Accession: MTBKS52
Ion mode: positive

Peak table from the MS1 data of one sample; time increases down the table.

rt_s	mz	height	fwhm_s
311	640.203	2.3e1	3
311	112.018	2.1e1	13
311	336.186	3.3e1	4
312	550.253	2.5e1	3
312	539.253	2.0e1	4
314	357.142	6.7e1	3
314	209.158	5.4e1	4
314	796.322	4.6e1	3
314	401.165	4.5e1	8
314	105.035	2.7e1	3
314	550.237	2.6e1	4
315	263.975	3.4e1	4
316	891.197	6.0e1	2
317	633.093	3.0e1	5
317	538.264	1.8e1	5
317	592.059	5.7e1	5
318	588.089	7.3e1	5
318	1530.317	6.4e1	3
318	1477.401	6.1e1	3
318	525.134	5.4e1	2
318	1970.527	5.1e1	3
318	522.260	4.8e1	5
318	1017.264	4.2e1	3
318	1241.409	3.9e1	3
318	1501.320	2.3e1	4
318	1250.326	2.1e1	2
319	522.251	6.6e1	6
319	731.249	1.9e1	5
319	509.132	4.2e1	6
319	689.217	3.3e1	2
319	590.081	2.5e1	4
320	829.179	7.3e1	5
320	301.074	5.6e1	5
320	1009.187	5.4e1	3
320	130.968	4.2e1	6
320	536.266	2.0e1	4
321	558.072	2.3e1	4
321	111.983	1.9e1	4
321	815.212	5.3e1	5
322	195.142	7.1e1	2
322	477.112	3.1e1	4
322	169.981	1.6e1	12
323	741.213	2.4e1	4
324	835.274	4.6e1	3
324	816.222	2.1e1	3
324	169.988	1.7e1	4
324	520.241	4.8e1	7
324	341.143	1.9e1	5
325	355.117	2.1e1	4
325	115.966	1.8e1	9
326	141.965	4.0e1	11
326	775.219	1.8e1	4
327	186.964	4.8e1	16
328	491.123	7.4e1	3
328	720.225	4.2e1	3
328	685.183	5.4e1	3
329	175.151	4.2e1	4
329	392.255	3.0e1	3
329	171.999	1.8e1	11
329	110.020	1.6e1	14
330	744.221	5.5e1	3
330	158.008	2.7e1	10
330	128.955	5.2e1	22
330	111.987	2.6e1	15
330	112.019	1.8e1	3
331	714.209	6.5e1	3
331	746.207	3.7e1	4
332	754.268	5.5e1	3
332	721.232	3.7e1	5
332	112.016	2.9e1	6
332	115.969	2.0e1	7
332	721.209	4.1e1	3
332	491.124	3.8e1	3
334	836.267	2.1e1	2
334	317.253	4.3e1	3
334	835.277	3.6e1	3
335	110.021	1.8e1	4
336	141.966	4.7e1	6
337	158.010	2.4e1	6
338	494.151	2.5e1	4
338	491.133	2.0e1	5
339	599.308	6.6e1	3
339	169.984	2.1e1	4
339	519.265	1.9e1	2
340	141.962	3.9e1	14
340	419.163	1.7e1	5
341	111.988	2.5e1	18
341	859.196	1.7e1	5
341	405.128	3.3e1	5
342	671.208	1.6e1	6
343	711.201	2.4e1	4
343	515.257	2.4e1	2
344	112.018	3.0e1	30
344	580.151	1.7e1	5
345	285.172	3.3e1	4
346	549.138	3.8e1	3
346	330.076	2.5e1	4
348	115.967	1.7e1	13
348	613.318	6.7e1	3
348	579.139	6.6e1	9
348	433.248	4.8e1	3
348	186.962	4.3e1	19
348	497.202	2.7e1	3
349	579.150	7.1e1	8
349	666.223	5.9e1	4
349	680.207	1.6e1	4
351	113.967	6.9e1	36
351	1478.734	3.1e1	3
352	227.031	4.4e1	3
352	165.030	2.5e1	2
352	493.139	3.1e1	4
352	569.134	2.4e1	4
353	141.963	4.2e1	14
354	121.032	2.8e1	5
354	139.042	7.3e1	4
355	237.962	6.4e1	3
355	689.212	4.6e1	5
357	341.143	3.7e1	4
357	690.218	2.1e1	6
357	159.968	1.7e1	10
357	367.111	5.0e1	3
357	703.264	2.2e1	2
357	154.991	1.7e1	4
358	717.203	3.3e1	4
358	111.985	2.2e1	11
358	688.214	1.6e1	4
359	745.205	2.8e1	6
359	493.146	1.8e1	6
359	186.964	4.2e1	5
360	141.961	3.0e1	3
360	685.185	2.5e1	3
362	469.119	5.6e1	4
362	115.967	1.8e1	13
363	775.220	4.6e1	4
364	353.091	4.7e1	6
364	353.095	3.9e1	6
364	749.223	2.1e1	4
364	493.131	1.8e1	5
365	141.964	4.4e1	6
366	690.221	6.5e1	7
366	527.159	3.1e1	4
366	130.012	1.8e1	4
366	671.197	4.4e1	5
366	169.981	1.6e1	10
367	111.987	3.2e1	15
367	154.992	1.7e1	6
368	629.136	3.8e1	5
368	691.221	2.7e1	6
369	111.020	6.7e1	54
369	128.955	5.9e1	44
370	169.987	2.2e1	2
370	211.140	1.9e1	6
373	823.350	2.9e1	3
373	477.146	2.1e1	3
373	442.266	1.7e1	3
374	659.214	3.3e1	5
374	659.205	3.1e1	4
374	557.170	3.0e1	4
374	115.077	2.8e1	3
374	110.020	2.2e1	10
374	643.173	2.0e1	4
374	158.005	1.8e1	11
375	227.029	2.2e1	3
376	271.193	1.8e1	4
376	102.017	1.6e1	6
377	509.151	4.1e1	5
377	158.008	2.1e1	14
377	154.995	1.7e1	6
378	171.997	1.7e1	5
379	399.203	4.8e1	3
379	197.157	3.1e1	4
379	807.356	2.3e1	4
379	613.162	3.5e1	3
379	302.264	2.5e1	4
379	433.140	1.7e1	5
379	215.169	1.6e1	5
380	283.253	2.6e1	3
380	457.117	2.6e1	3
380	437.300	1.9e1	5
381	301.260	7.1e1	5
381	612.176	1.8e1	5
381	115.968	1.7e1	4
381	669.193	6.7e1	5
381	475.135	2.5e1	3
382	442.267	5.1e1	4
383	478.156	3.3e1	4
384	547.297	4.2e1	4
384	255.218	3.5e1	5
384	600.347	2.0e1	4
384	169.983	1.9e1	6
384	559.171	1.8e1	5
384	583.165	1.6e1	3
384	810.297	1.6e1	5
385	186.962	4.8e1	15
385	802.254	2.1e1	5
385	177.057	2.0e1	4
386	171.996	1.6e1	7
386	195.140	2.8e1	5
387	749.245	2.2e1	3
387	128.955	5.8e1	5
